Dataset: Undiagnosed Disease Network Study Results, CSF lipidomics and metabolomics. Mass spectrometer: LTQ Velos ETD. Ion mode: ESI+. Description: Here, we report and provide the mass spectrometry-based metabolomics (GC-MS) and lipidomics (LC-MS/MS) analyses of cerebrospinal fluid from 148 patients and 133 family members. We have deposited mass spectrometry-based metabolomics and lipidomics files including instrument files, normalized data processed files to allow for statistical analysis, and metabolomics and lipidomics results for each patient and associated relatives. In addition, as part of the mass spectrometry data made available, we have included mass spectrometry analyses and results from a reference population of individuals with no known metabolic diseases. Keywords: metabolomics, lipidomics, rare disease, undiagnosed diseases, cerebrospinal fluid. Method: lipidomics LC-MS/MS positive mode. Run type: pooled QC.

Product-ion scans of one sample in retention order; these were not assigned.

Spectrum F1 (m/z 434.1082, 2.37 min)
• [320.990,100]
• [114.052,67]
• [417.229,17]
• [416.228,11]

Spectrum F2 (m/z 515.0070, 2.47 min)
• [186.995,100]
• [268.998,50]
• [104.992,35]

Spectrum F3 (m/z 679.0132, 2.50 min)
• [268.998,100]
• [186.995,49]
• [104.992,11]

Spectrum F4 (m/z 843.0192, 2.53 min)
• [679.006,100]
• [760.949,43]
• [514.925,28]
• [596.938,9]
• [678.389,9]
• [825.453,3]
• [433.056,2]

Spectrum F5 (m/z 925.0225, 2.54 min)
• [760.970,100]
• [842.959,86]
• [596.905,15]
• [679.018,12]
• [514.942,4]
• [759.621,3]

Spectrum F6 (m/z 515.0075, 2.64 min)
• [186.995,100]
• [268.998,48]
• [104.992,34]

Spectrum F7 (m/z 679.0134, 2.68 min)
• [268.998,100]
• [186.995,48]
• [104.992,12]

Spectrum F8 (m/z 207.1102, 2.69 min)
• [165.039,100]
• [189.214,91]
• [124.010,38]
• [175.057,20]
• [161.187,10]
• [170.084,9]
• [151.103,9]
• [112.935,8]
• [179.170,7]
• [163.061,7]

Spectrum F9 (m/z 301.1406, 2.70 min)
• [301.145,100]
• [245.078,2]
• [137.037,1]

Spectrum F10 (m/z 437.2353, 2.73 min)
• [355.065,100]
• [377.260,46]
• [419.373,39]
• [429.385,32]
• [379.139,19]
• [273.074,19]
• [405.372,17]
• [393.071,13]
• [349.302,12]
• [413.933,11]

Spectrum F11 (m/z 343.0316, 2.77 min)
• [255.172,100]
• [325.306,58]
• [268.295,55]
• [269.063,41]
• [197.146,34]
• [261.088,30]
• [198.163,28]
• [283.258,24]
• [139.123,24]
• [326.272,19]

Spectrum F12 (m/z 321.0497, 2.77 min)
• [195.042,100]
• [321.050,25]
• [127.015,16]
• [165.031,14]
• [179.047,4]
• [113.000,3]

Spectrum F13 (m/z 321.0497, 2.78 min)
• [195.029,100]
• [127.003,33]
• [159.045,13]
• [165.061,5]
• [303.237,5]
• [209.150,3]
• [147.048,3]
• [83.062,2]
• [275.255,2]

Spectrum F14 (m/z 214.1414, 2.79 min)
• [196.214,100]
• [197.239,95]
• [171.203,35]
• [150.185,28]
• [158.147,24]
• [192.169,19]
• [168.098,14]
• [126.121,14]
• [194.967,14]
• [136.084,13]

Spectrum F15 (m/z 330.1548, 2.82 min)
• [186.004,100]
• [312.250,95]
• [313.239,82]
• [258.144,42]
• [145.148,36]
• [255.132,34]
• [311.176,34]
• [298.224,26]
• [295.246,23]
• [270.234,22]

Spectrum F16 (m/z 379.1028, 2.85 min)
• [128.953,100]
• [347.208,36]
• [297.073,32]
• [318.217,27]
• [319.152,26]
• [296.957,23]
• [191.039,21]
• [186.913,18]
• [231.131,18]
• [105.103,17]

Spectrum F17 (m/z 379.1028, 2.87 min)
• [361.096,100]
• [321.015,60]
• [370.735,59]
• [347.208,43]
• [362.158,43]
• [319.082,40]
• [179.167,14]
• [249.236,10]
• [335.156,8]
• [333.312,8]

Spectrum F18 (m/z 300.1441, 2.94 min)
• [283.190,100]
• [282.219,69]
• [240.297,19]
• [168.189,14]
• [210.186,13]
• [242.195,10]
• [243.128,9]
• [254.304,8]
• [265.112,8]
• [272.159,8]

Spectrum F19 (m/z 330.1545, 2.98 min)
• [186.142,100]
• [312.241,91]
• [313.151,57]
• [311.351,47]
• [270.182,28]
• [145.060,22]
• [267.192,18]
• [272.307,17]
• [302.243,13]
• [295.164,12]

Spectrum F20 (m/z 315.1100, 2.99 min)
• [283.108,100]
• [187.112,80]
• [255.159,65]
• [255.114,52]
• [100.112,38]
• [241.097,37]
• [297.186,37]
• [269.189,31]
• [226.180,23]
• [188.913,22]

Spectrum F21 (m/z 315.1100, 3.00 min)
• [297.230,100]
• [255.107,52]
• [283.060,50]
• [187.077,37]
• [298.259,20]
• [269.294,15]
• [271.063,15]
• [242.213,14]
• [296.312,12]
• [216.235,12]

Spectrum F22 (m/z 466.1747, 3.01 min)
• [393.086,100]
• [337.024,22]
• [449.146,7]

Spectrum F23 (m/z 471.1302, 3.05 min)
• [453.278,100]
• [454.257,30]
• [452.177,16]
• [411.189,15]
• [345.002,11]
• [413.165,11]
• [439.286,11]
• [435.048,10]
• [428.371,10]
• [412.140,8]

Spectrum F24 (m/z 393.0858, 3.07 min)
• [336.993,100]
• [317.034,26]
• [375.125,13]
• [384.442,8]
• [334.984,5]
• [333.149,5]
• [376.199,4]
• [357.242,3]
• [337.874,2]
• [349.187,2]

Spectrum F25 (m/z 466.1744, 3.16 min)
• [393.086,100]
• [337.023,20]
• [449.147,11]

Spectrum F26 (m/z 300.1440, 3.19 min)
• [282.120,100]
• [283.099,99]
• [240.195,22]
• [264.267,20]
• [268.303,19]
• [169.111,17]
• [258.087,16]
• [232.218,15]
• [272.144,13]
• [225.093,10]

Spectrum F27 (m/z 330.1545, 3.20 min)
• [186.075,100]
• [312.270,71]
• [311.193,66]
• [313.211,63]
• [270.162,50]
• [145.154,40]
• [258.078,19]
• [294.196,19]
• [207.219,15]
• [295.212,14]

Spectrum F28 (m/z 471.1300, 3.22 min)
• [453.229,100]
• [454.341,29]
• [345.204,19]
• [411.230,18]
• [434.889,17]
• [462.567,12]
• [227.141,12]
• [381.309,11]
• [413.445,10]
• [370.434,9]

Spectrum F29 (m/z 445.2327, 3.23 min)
• [300.145,100]
• [145.104,50]
• [352.068,23]
• [301.146,19]
• [341.017,16]
• [411.352,13]
• [215.004,10]
• [118.988,10]
• [167.965,9]
• [90.066,9]

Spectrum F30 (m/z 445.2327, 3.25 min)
• [436.738,100]
• [429.071,76]
• [427.277,64]
• [387.038,33]
• [385.124,28]
• [428.188,25]
• [409.195,21]
• [333.205,15]
• [363.024,15]
• [389.191,14]

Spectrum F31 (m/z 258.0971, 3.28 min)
• [240.151,100]
• [226.192,92]
• [241.147,75]
• [198.201,23]
• [186.051,21]
• [160.123,14]
• [200.003,12]
• [215.238,11]
• [199.162,8]
• [169.140,7]

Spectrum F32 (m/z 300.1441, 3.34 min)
• [282.081,100]
• [283.220,91]
• [86.084,21]
• [241.849,20]
• [257.243,12]
• [254.230,11]
• [258.985,10]
• [226.241,10]
• [262.251,9]
• [161.179,7]

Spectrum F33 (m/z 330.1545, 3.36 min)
• [186.044,100]
• [312.172,79]
• [311.246,54]
• [270.311,28]
• [313.230,25]
• [183.134,21]
• [145.148,20]
• [258.049,18]
• [294.216,14]
• [256.240,13]

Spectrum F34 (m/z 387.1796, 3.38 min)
• [105.105,100]
• [281.079,42]
• [263.081,17]
• [127.018,17]
• [265.067,8]
• [119.016,7]
• [369.217,7]
• [233.135,6]
• [97.045,5]
• [245.095,5]

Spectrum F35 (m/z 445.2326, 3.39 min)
• [300.145,100]
• [145.104,68]
• [271.205,25]
• [95.044,21]
• [159.037,20]
• [293.914,18]
• [342.667,17]
• [90.968,17]
• [106.963,17]
• [150.136,16]

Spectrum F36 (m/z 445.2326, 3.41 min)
• [436.795,100]
• [429.139,66]
• [427.217,47]
• [428.241,37]
• [387.252,28]
• [385.078,28]
• [409.120,24]
• [413.201,18]
• [271.178,17]
• [355.197,14]

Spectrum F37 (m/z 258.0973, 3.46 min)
• [226.184,100]
• [241.195,67]
• [240.271,50]
• [199.115,26]
• [186.223,23]
• [200.071,16]
• [230.164,13]
• [216.194,12]
• [213.078,10]
• [225.076,10]

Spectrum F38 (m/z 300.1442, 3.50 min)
• [282.143,100]
• [283.254,67]
• [272.173,26]
• [199.100,17]
• [255.256,12]
• [230.056,12]
• [254.312,11]
• [226.086,11]
• [244.229,9]
• [240.213,9]

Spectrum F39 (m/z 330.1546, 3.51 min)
• [186.106,100]
• [312.222,79]
• [313.134,45]
• [311.268,33]
• [270.174,30]
• [145.158,24]
• [256.263,15]
• [258.190,15]
• [271.271,14]
• [269.312,9]

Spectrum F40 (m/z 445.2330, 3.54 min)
• [300.144,100]
• [145.104,77]
• [172.088,49]

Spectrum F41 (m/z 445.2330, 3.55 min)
• [436.825,100]
• [429.202,93]
• [427.176,68]
• [408.826,42]
• [377.243,32]
• [413.259,27]
• [387.203,24]
• [271.212,22]
• [407.103,19]
• [166.970,18]

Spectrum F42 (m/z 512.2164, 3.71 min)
• [386.209,100]
• [212.068,99]
• [401.208,81]
• [227.068,75]
• [127.015,44]
• [112.016,31]
• [230.094,28]
• [245.094,27]
• [195.041,22]
• [495.191,21]

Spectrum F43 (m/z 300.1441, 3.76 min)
• [283.139,100]
• [282.149,73]
• [242.203,12]
• [265.167,12]
• [243.245,12]
• [272.275,11]
• [284.086,11]
• [258.819,11]
• [148.875,10]
• [199.070,10]

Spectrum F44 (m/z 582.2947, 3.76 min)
• [495.191,100]
• [439.128,54]
• [195.042,27]
• [421.129,14]
• [177.024,14]
• [351.003,14]
• [242.751,13]
• [285.850,13]
• [218.879,13]
• [230.098,12]

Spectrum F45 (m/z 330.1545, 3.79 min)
• [186.073,100]
• [312.166,84]
• [270.213,55]
• [145.054,50]
• [313.052,38]
• [311.154,36]
• [271.970,21]
• [258.102,21]
• [237.207,19]
• [207.130,18]

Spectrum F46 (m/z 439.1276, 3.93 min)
• [313.080,100]
• [194.981,84]
• [383.020,40]
• [283.029,7]
• [421.260,4]
• [165.023,4]
• [259.070,2]
• [245.169,2]

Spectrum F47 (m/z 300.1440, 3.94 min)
• [282.254,100]
• [283.233,80]
• [242.218,40]
• [240.253,36]
• [254.170,29]
• [160.183,28]
• [272.222,23]
• [225.192,19]
• [268.288,18]
• [190.175,17]

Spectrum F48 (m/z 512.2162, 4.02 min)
• [386.209,100]
• [227.068,70]
• [212.068,49]
• [230.094,42]
• [127.015,39]
• [401.209,38]
• [339.075,17]
• [495.195,15]
• [439.128,14]
• [283.013,14]

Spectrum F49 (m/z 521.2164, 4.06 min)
• [503.006,100]
• [504.247,85]
• [460.944,37]
• [512.741,31]
• [462.942,28]
• [484.946,24]
• [436.082,20]
• [237.236,19]
• [486.539,17]
• [483.120,16]

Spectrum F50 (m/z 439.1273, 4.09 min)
• [313.079,100]
• [194.998,73]
• [382.994,38]
• [283.061,9]
• [164.967,3]
• [421.250,2]
• [179.032,2]
• [209.039,2]
• [409.065,2]

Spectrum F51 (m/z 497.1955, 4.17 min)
• [441.133,100]
• [440.131,77]
• [497.196,76]
• [195.042,68]
• [371.188,51]
• [370.186,47]
• [196.045,32]
• [314.123,29]
• [197.046,24]
• [181.026,23]

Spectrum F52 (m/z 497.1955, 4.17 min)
• [440.195,100]
• [441.070,69]
• [439.305,25]
• [370.199,10]
• [371.212,5]
• [195.044,4]
• [369.189,2]

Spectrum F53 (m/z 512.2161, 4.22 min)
• [212.068,100]
• [401.208,82]
• [245.093,37]
• [195.041,36]
• [112.016,34]
• [495.191,17]
• [182.057,16]
• [241.063,14]
• [189.030,13]
• [439.130,10]

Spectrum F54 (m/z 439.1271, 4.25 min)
• [313.106,100]
• [194.997,82]
• [383.012,36]
• [283.046,6]
• [164.998,4]
• [179.119,3]

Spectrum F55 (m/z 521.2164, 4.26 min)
• [502.813,100]
• [504.140,98]
• [461.206,92]
• [237.292,51]
• [463.133,45]
• [211.219,42]
• [485.209,36]
• [489.136,26]
• [313.301,25]
• [409.253,25]

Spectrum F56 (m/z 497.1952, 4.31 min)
• [441.133,100]
• [440.131,86]
• [497.196,79]
• [195.042,76]
• [370.186,50]
• [371.188,49]
• [196.045,37]
• [314.123,29]
• [197.046,25]
• [181.026,24]

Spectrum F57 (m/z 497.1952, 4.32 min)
• [440.141,100]
• [441.029,99]
• [439.376,29]
• [370.172,9]
• [371.155,7]
• [195.031,5]
• [369.192,3]
• [441.671,2]
• [196.034,2]

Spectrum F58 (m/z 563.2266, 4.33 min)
• [495.190,100]
• [439.128,86]
• [195.042,45]
• [369.182,14]
• [313.120,6]
• [165.031,5]
• [383.064,3]
• [245.094,3]
• [283.109,3]

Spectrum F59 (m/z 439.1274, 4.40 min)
• [313.081,100]
• [195.003,61]
• [382.992,32]
• [283.058,7]
• [313.740,3]
• [179.040,3]
• [165.020,2]
• [409.081,2]

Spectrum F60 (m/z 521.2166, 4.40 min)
• [503.725,100]
• [485.006,64]
• [502.488,59]
• [459.116,58]
• [293.201,48]
• [387.326,39]
• [412.067,39]
• [504.407,39]
• [461.190,33]
• [121.155,32]
